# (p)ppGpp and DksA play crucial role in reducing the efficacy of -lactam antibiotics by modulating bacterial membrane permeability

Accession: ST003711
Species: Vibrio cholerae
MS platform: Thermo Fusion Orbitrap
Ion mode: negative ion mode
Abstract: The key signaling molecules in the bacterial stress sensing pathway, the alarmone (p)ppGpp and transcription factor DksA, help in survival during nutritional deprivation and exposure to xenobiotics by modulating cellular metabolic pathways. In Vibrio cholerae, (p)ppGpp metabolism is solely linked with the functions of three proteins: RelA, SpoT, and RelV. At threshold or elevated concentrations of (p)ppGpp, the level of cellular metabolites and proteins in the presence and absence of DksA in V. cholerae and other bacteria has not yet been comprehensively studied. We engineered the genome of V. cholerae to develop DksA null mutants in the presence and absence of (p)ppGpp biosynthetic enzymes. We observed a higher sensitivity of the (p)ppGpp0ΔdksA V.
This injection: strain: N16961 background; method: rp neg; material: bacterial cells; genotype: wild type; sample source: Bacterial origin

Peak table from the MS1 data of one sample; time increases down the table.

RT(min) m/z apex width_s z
9.98 608.9990 1.5e4 37 -
9.98 731.0136 1.2e4 27 -
10.01 569.0036 3.1e4 39 -
10.01 586.9943 2.1e4 34 -
10.01 574.9958 1.8e4 41 -
10.01 751.0200 1.7e4 30 -
10.01 522.9819 1.7e4 21 -
10.01 641.0048 1.5e4 43 -
10.01 452.9779 1.5e4 32 -
10.01 633.0171 1.4e4 32 -
10.01 320.9980 1.2e4 28 -
10.01 689.0235 1.2e4 23 -
10.01 534.9825 1.2e4 23 -
10.01 765.0356 1.1e4 18 -
10.01 711.0073 1.1e4 21 -
10.01 272.9968 1.1e4 21 -
10.04 277.1447 3.0e4 7 -
10.04 536.9981 2.5e4 39 -
10.04 814.4942 2.1e4 29 -
10.04 840.4544 1.7e4 27 -
10.04 607.0009 1.7e4 30 -
10.04 679.0014 1.4e4 25 -
10.04 510.9827 1.3e4 27 -
10.04 665.0228 1.1e4 18 -
10.04 279.0071 9.8e3 108 -
10.07 440.9781 1.4e4 23 -
10.07 881.4784 1.2e4 23 -
10.07 247.0009 1.1e4 119 -
10.10 422.2316 3.0e4 11 -
10.10 428.9782 1.9e4 20 -
10.10 554.9887 1.5e4 30 -
10.10 778.5070 1.4e4 18 -
10.10 769.0107 1.3e4 16 -
10.10 702.5082 1.2e4 20 -
10.10 685.0111 1.2e4 12 -
10.13 649.5530 2.2e4 30 1
10.13 855.4624 2.0e4 32 -
10.13 742.5403 1.6e4 29 -
10.13 912.4541 1.2e4 14 -
10.13 783.0266 1.2e4 21 -
10.13 677.0053 9.6e3 21 -
10.16 918.4709 2.8e4 39 1
10.16 799.4864 2.1e4 30 -
10.16 566.9888 1.7e4 37 -
10.16 657.0175 1.6e4 46 -
10.16 683.0131 1.1e4 18 -
10.16 986.4580 1.1e4 12 -
10.16 658.9951 9.5e3 21 -
10.16 620.4384 8.5e3 32 -
10.19 632.4300 3.2e4 20 1
10.19 777.5042 2.8e4 32 -
10.19 675.0078 1.1e4 34 -
10.21 717.4717 2.2e4 68 1
10.21 844.4666 1.8e4 16 -
10.21 502.9753 1.1e4 23 -
10.24 249.1533 2.1e4 7 -
10.24 656.9976 1.2e4 20 -
10.27 450.2628 1.2e4 11 -
10.27 509.2887 1.1e4 44 -
10.27 285.2069 9.7e3 12 -
10.30 469.1103 1.7e4 7 -
10.33 265.1897 2.1e4 7 -
10.33 265.0927 1.9e4 7 -
10.36 70.1168 8.8e3 7 -
10.39 297.2156 1.6e4 12 -
10.39 492.2346 1.2e4 11 -
10.42 355.1117 2.4e4 11 -
10.42 382.1307 2.4e4 11 -
10.42 501.1153 1.5e4 9 -
10.45 377.2731 1.9e4 60 -
10.45 427.1111 1.5e4 11 -
10.45 297.1050 1.5e4 9 -
10.45 986.6536 1.4e4 12 -
10.45 397.1385 9.0e3 7 -
10.45 182.9886 7.8e3 96 -
10.45 686.4771 7.5e3 21 -
10.45 357.1087 7.0e3 7 -
10.45 392.9974 6.2e3 35 -
10.45 159.0661 5.3e3 35 -
10.45 679.0017 4.7e3 7 -
10.48 657.4506 2.6e4 57 -
10.48 619.4347 2.4e4 46 -
10.48 676.4929 1.7e4 39 1
10.48 321.1531 1.4e4 21 -
10.48 356.9992 8.9e3 80 -
10.48 853.5024 7.7e3 16 -
10.48 777.4462 7.5e3 18 -
10.48 527.0140 6.6e3 9 -
10.48 814.4376 6.5e3 12 -
10.48 563.0324 6.3e3 20 -
10.48 437.0036 5.8e3 18 -
10.48 317.0230 5.8e3 21 -
10.48 148.9187 4.9e3 9 -
10.51 744.5561 1.1e4 41 -
10.51 283.0014 1.1e4 36 -
10.51 383.0152 8.1e3 23 -
10.51 375.0064 6.6e3 16 -
10.51 72.9929 5.6e3 21 -
10.51 461.0050 5.3e3 16 -
10.54 455.2417 2.5e4 14 -
10.54 295.2281 1.3e4 7 -
10.54 333.0181 9.9e3 34 -
10.54 463.0016 6.4e3 12 -
10.54 361.0101 6.4e3 32 -
10.54 399.0263 6.3e3 14 -
10.54 629.0048 6.2e3 14 -
10.54 388.9856 6.0e3 32 -
10.54 481.0293 5.9e3 11 -
10.54 579.0273 5.7e3 14 -
10.54 730.9942 5.7e3 12 -
10.54 595.0216 5.4e3 14 -
10.54 737.0045 5.0e3 20 -
10.57 702.4720 3.1e4 12 1
10.57 303.0074 1.1e4 98 -
10.57 371.2441 8.0e3 18 -
10.57 194.9243 7.6e3 35 -
10.57 289.0082 7.6e3 37 -
10.57 210.9999 7.5e3 80 -
10.57 776.5531 7.5e3 18 -
10.57 253.0107 7.3e3 71 -
10.57 485.0241 6.3e3 11 -
10.57 734.5063 5.8e3 16 -
10.57 274.9962 5.8e3 20 -
10.57 301.0119 5.8e3 28 -
10.57 493.0114 5.7e3 21 -
10.57 471.0077 5.6e3 14 -
10.57 255.0063 5.5e3 21 -
10.57 329.0037 5.3e3 18 -
10.57 174.9987 5.2e3 18 -
10.57 545.0240 4.9e3 12 -
10.60 824.4678 3.0e4 32 1
10.60 251.0927 1.4e4 105 -
10.60 789.4806 1.2e4 18 -
10.60 445.0114 6.4e3 39 -
10.60 267.0063 5.7e3 23 -
10.60 137.0355 5.3e3 32 -
10.63 746.4533 1.5e4 30 -
10.63 751.4879 1.5e4 34 1
10.63 658.4538 1.3e4 41 -
10.63 90.9940 1.1e4 78 -
10.63 561.0173 5.8e3 19 -
10.63 178.9937 5.0e3 7 -
10.66 762.4392 2.1e4 12 -
10.66 91.0140 1.3e4 39 -
10.69 515.1315 1.0e4 11 -
10.69 165.0192 6.0e3 44 -
10.72 396.1464 2.4e4 12 -
10.72 311.1167 2.1e4 12 -
10.72 183.0116 2.0e4 12 -
10.72 369.1273 1.8e4 14 -
10.72 314.1761 1.8e4 14 -
10.72 645.3267 1.5e4 7 -
10.72 441.1268 1.4e4 12 -
10.72 371.1244 8.0e3 9 -
10.72 431.5581 6.8e3 9 -
10.72 310.9974 5.8e3 25 -
10.75 309.7181 1.4e4 9 -
10.75 312.6297 1.2e4 9 -
10.75 77.9175 1.0e4 7 -
10.75 623.3448 9.9e3 7 -
10.75 425.1491 9.4e3 12 -
10.78 311.1048 2.7e4 14 -
10.78 311.1060 2.6e4 7 -
10.81 974.6535 2.8e4 12 1
10.84 299.2596 2.1e4 11 -
10.84 285.2075 8.8e3 7 -
10.84 818.4509 8.5e3 28 -
10.84 436.9865 6.3e3 18 -
10.84 397.0107 6.1e3 32 -
10.87 113.0242 8.9e3 62 -
10.87 379.0007 8.6e3 50 -
10.87 269.0020 6.5e3 37 -
10.87 481.0292 5.8e3 19 -
10.87 325.0092 5.1e3 12 -
10.87 461.0050 5.1e3 7 -
10.87 394.9949 4.9e3 12 -
10.87 298.1528 4.8e3 11 -
10.89 758.4863 1.6e4 37 -
10.89 218.9886 1.1e4 14 -
10.89 365.0041 8.3e3 89 -
10.89 317.0028 7.9e3 43 -
10.89 321.2104 7.0e3 16 -
10.89 595.0219 6.6e3 16 -
10.89 371.0145 6.5e3 16 -
10.89 581.0054 6.0e3 23 -
10.89 430.9951 5.6e3 37 -
10.89 235.0001 5.5e3 18 -
10.89 598.5167 5.4e3 11 -
10.89 453.0178 5.1e3 16 -
10.89 647.0144 4.7e3 16 -
10.89 143.0348 4.7e3 23 -
10.92 464.2784 1.3e4 12 -
10.92 497.0048 8.5e3 37 -
10.92 488.9981 7.4e3 32 -
10.92 686.4767 7.3e3 11 -
10.92 348.9929 6.8e3 53 -
10.92 793.4387 6.8e3 12 -
10.92 579.0077 6.5e3 14 -
10.92 205.0094 6.4e3 34 -
10.92 88.0038 6.3e3 35 -
